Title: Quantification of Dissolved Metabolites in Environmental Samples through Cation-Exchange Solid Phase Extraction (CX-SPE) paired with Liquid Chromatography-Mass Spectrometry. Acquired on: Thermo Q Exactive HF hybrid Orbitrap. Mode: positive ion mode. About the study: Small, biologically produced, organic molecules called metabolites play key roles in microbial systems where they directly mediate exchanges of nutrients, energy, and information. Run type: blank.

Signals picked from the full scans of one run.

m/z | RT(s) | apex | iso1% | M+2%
82.049 | 73 | 1.6e4 | - | -
145.985 | 73 | 1.4e4 | - | -
503.124 | 74 | 6.3e4 | - | -
139.050 | 74 | 4.5e4 | - | -
229.199 | 74 | 2.6e4 | - | -
150.112 | 74 | 2.1e4 | - | -
215.103 | 74 | 1.8e4 | - | -
218.211 | 74 | 1.8e4 | - | -
283.166 | 74 | 1.6e4 | - | -
506.039 | 75 | 2.5e4 | - | -
403.234 | 75 | 2.2e4 | - | -
252.049 | 75 | 2.2e4 | - | -
371.327 | 75 | 2.2e4 | - | -
227.183 | 75 | 2.0e4 | - | -
226.211 | 75 | 1.8e4 | - | -
170.027 | 75 | 1.7e4 | - | -
158.081 | 75 | 1.6e4 | - | -
225.123 | 75 | 1.5e4 | - | -
406.203 | 75 | 1.5e4 | - | -
388.196 | 76 | 1.5e4 | - | -
244.264 | 77 | 2.3e4 | - | -
165.139 | 77 | 1.6e4 | - | -
217.089 | 77 | 1.5e4 | - | -
227.347 | 78 | 2.0e4 | - | -
216.124 | 78 | 1.8e4 | - | -
251.985 | 78 | 1.8e4 | - | -
210.185 | 78 | 1.6e4 | - | -
302.305 | 79 | 3.8e4 | - | -
407.050 | 79 | 2.9e4 | - | -
550.709 | 79 | 2.1e4 | - | -
149.060 | 80 | 2.0e4 | - | -
161.096 | 81 | 2.4e4 | - | -
61.048 | 81 | 2.4e4 | - | -
145.097 | 81 | 2.0e4 | - | -
421.233 | 81 | 1.7e4 | - | -
150.128 | 81 | 1.7e4 | - | -
468.184 | 82 | 2.3e4 | - | -
480.157 | 82 | 1.9e4 | - | -
440.153 | 83 | 1.1e5 | 28 | -
554.176 | 83 | 5.6e4 | 37 | -
680.481 | 83 | 4.6e4 | - | -
628.195 | 83 | 4.5e4 | 57 | -
663.454 | 83 | 4.0e4 | - | -
708.511 | 83 | 3.7e4 | 60 | -
702.214 | 83 | 3.6e4 | 72 | -
256.133 | 83 | 2.4e4 | - | -
251.055 | 83 | 2.3e4 | - | -
256.263 | 83 | 1.8e4 | - | -
356.132 | 84 | 7.8e4 | 25 | -
436.342 | 84 | 5.1e4 | - | -
449.338 | 84 | 5.1e4 | - | -
485.431 | 84 | 3.5e4 | - | -
223.064 | 84 | 3.2e4 | - | -
536.165 | 84 | 3.1e4 | - | -
399.347 | 84 | 2.4e4 | - | -
444.405 | 84 | 2.4e4 | - | -
311.164 | 84 | 2.4e4 | - | -
684.202 | 84 | 2.1e4 | - | -
776.232 | 84 | 2.1e4 | - | -
293.153 | 84 | 2.0e4 | - | -
416.373 | 84 | 1.9e4 | - | -
297.083 | 84 | 1.8e4 | - | -
316.175 | 84 | 1.6e4 | - | -
247.133 | 85 | 5.0e4 | - | -
356.222 | 85 | 3.3e4 | - | -
389.112 | 85 | 2.7e4 | - | -
371.102 | 85 | 2.6e4 | - | -
610.184 | 85 | 2.5e4 | - | -
308.128 | 85 | 2.4e4 | - | -
382.201 | 85 | 2.3e4 | - | -
446.109 | 85 | 2.0e4 | - | -
132.056 | 85 | 2.0e4 | - | -
386.153 | 86 | 7.4e4 | - | -
342.116 | 86 | 2.3e4 | - | -
364.212 | 87 | 2.0e4 | - | -
230.118 | 87 | 1.9e4 | - | -
411.260 | 87 | 1.9e4 | - | -
180.113 | 87 | 1.7e4 | - | -
341.186 | 88 | 1.0e5 | 33 | -
269.175 | 88 | 3.5e4 | - | -
85.040 | 88 | 2.0e4 | - | -
358.201 | 88 | 1.9e4 | - | -
289.249 | 88 | 1.7e4 | - | -
227.102 | 89 | 6.7e4 | - | -
422.142 | 89 | 5.9e4 | - | -
237.149 | 89 | 5.6e4 | - | -
341.218 | 89 | 5.0e4 | - | -
305.115 | 89 | 4.2e4 | - | -
328.223 | 89 | 3.9e4 | - | -
233.117 | 89 | 3.7e4 | - | -
364.196 | 89 | 3.6e4 | - | -
295.133 | 89 | 2.9e4 | - | -
314.233 | 89 | 2.2e4 | - | -
340.190 | 89 | 2.1e4 | - | -
82.053 | 89 | 1.7e4 | - | -
313.212 | 90 | 1.1e5 | - | -
319.139 | 90 | 4.2e4 | - | -
326.175 | 90 | 2.7e4 | - | -
297.148 | 90 | 2.5e4 | - | -
267.195 | 90 | 2.4e4 | - | -
278.118 | 90 | 2.3e4 | - | -
105.074 | 90 | 1.8e4 | - | -
263.107 | 91 | 2.7e4 | - | -
151.148 | 91 | 2.5e4 | - | -
166.086 | 91 | 1.9e4 | - | -
195.138 | 92 | 9.5e4 | - | -
219.102 | 92 | 5.0e4 | - | -
277.084 | 92 | 4.4e4 | - | -
284.222 | 92 | 2.5e4 | - | -
144.081 | 92 | 2.2e4 | - | -
281.117 | 93 | 4.7e4 | - | -
416.215 | 93 | 4.4e4 | - | -
292.223 | 93 | 4.2e4 | - | -
261.148 | 93 | 3.8e4 | - | -
277.141 | 93 | 3.7e4 | - | -
273.148 | 93 | 3.5e4 | - | -
256.191 | 93 | 3.4e4 | - | -
269.117 | 93 | 3.4e4 | - | -
249.206 | 93 | 3.1e4 | - | -
285.149 | 93 | 2.6e4 | - | -
253.180 | 93 | 2.5e4 | - | -
272.222 | 93 | 2.5e4 | - | -
222.170 | 93 | 2.4e4 | - | -
84.045 | 93 | 2.2e4 | - | -
330.264 | 93 | 1.8e4 | - | -
239.164 | 94 | 7.3e4 | - | -
247.165 | 94 | 6.9e4 | - | -
318.170 | 94 | 4.3e4 | - | -
258.206 | 94 | 4.2e4 | - | -
327.207 | 94 | 3.6e4 | - | -
310.222 | 94 | 3.5e4 | - | -
185.154 | 94 | 3.0e4 | - | -
314.211 | 94 | 2.9e4 | - | -
271.133 | 94 | 2.8e4 | - | -
331.201 | 94 | 2.6e4 | - | -
121.029 | 94 | 2.3e4 | - | -
116.071 | 94 | 5.6e4 | - | -
234.170 | 94 | 5.3e4 | - | -
293.196 | 94 | 5.1e4 | - | -
205.144 | 94 | 3.5e4 | - | -
235.169 | 94 | 2.6e4 | - | -
210.196 | 94 | 2.5e4 | - | -
275.128 | 94 | 2.4e4 | - | -
239.110 | 95 | 4.2e4 | - | -
248.164 | 95 | 3.4e4 | - | -
279.180 | 95 | 2.9e4 | - | -
186.185 | 96 | 6.5e4 | - | -
157.122 | 96 | 6.0e4 | - | -
213.148 | 96 | 4.3e4 | - | -
91.042 | 96 | 4.2e4 | - | -
171.138 | 96 | 3.4e4 | - | -
197.154 | 96 | 3.3e4 | - | -
245.117 | 96 | 3.1e4 | - | -
199.133 | 96 | 3.0e4 | - | -
190.108 | 96 | 2.9e4 | - | -
87.045 | 97 | 5.8e4 | - | -
221.154 | 97 | 3.8e4 | - | -
217.122 | 97 | 3.6e4 | - | -
251.107 | 97 | 3.3e4 | - | -
259.133 | 97 | 3.0e4 | - | -
272.143 | 98 | 1.0e5 | - | -
95.050 | 98 | 5.9e4 | - | -
109.065 | 98 | 4.6e4 | - | -
139.112 | 98 | 4.4e4 | - | -
280.212 | 98 | 4.1e4 | - | -
297.160 | 98 | 4.1e4 | - | -
207.138 | 98 | 3.3e4 | - | -
219.138 | 98 | 3.2e4 | - | -
152.118 | 98 | 2.9e4 | - | -
193.159 | 98 | 2.8e4 | - | -
309.227 | 99 | 1.0e5 | - | -
264.069 | 99 | 7.8e4 | - | -
405.053 | 99 | 7.7e4 | - | -
181.122 | 99 | 7.4e4 | - | -
123.081 | 99 | 6.4e4 | - | -
225.148 | 99 | 6.2e4 | - | -
244.133 | 99 | 5.8e4 | - | -
191.164 | 99 | 5.7e4 | - | -
119.086 | 99 | 5.5e4 | - | -
284.186 | 99 | 5.3e4 | - | -
111.081 | 99 | 4.8e4 | - | -
261.110 | 99 | 4.4e4 | - | -
125.096 | 99 | 4.4e4 | - | -
227.128 | 99 | 4.1e4 | - | -
250.107 | 99 | 4.1e4 | - | -
249.170 | 99 | 4.1e4 | - | -
256.154 | 99 | 3.8e4 | - | -
252.180 | 99 | 3.6e4 | - | -
203.107 | 99 | 3.6e4 | - | -
550.709 | 99 | 3.5e4 | - | -
339.621 | 100 | 9.0e4 | 35 | -
193.133 | 100 | 7.9e4 | - | -
202.144 | 100 | 6.6e4 | - | -
259.148 | 100 | 6.4e4 | - | -
221.138 | 100 | 6.3e4 | - | -
233.154 | 100 | 4.8e4 | - | -
266.196 | 100 | 4.0e4 | - | -
258.237 | 100 | 3.9e4 | - | -
326.253 | 100 | 3.8e4 | - | -
155.070 | 100 | 3.8e4 | - | -
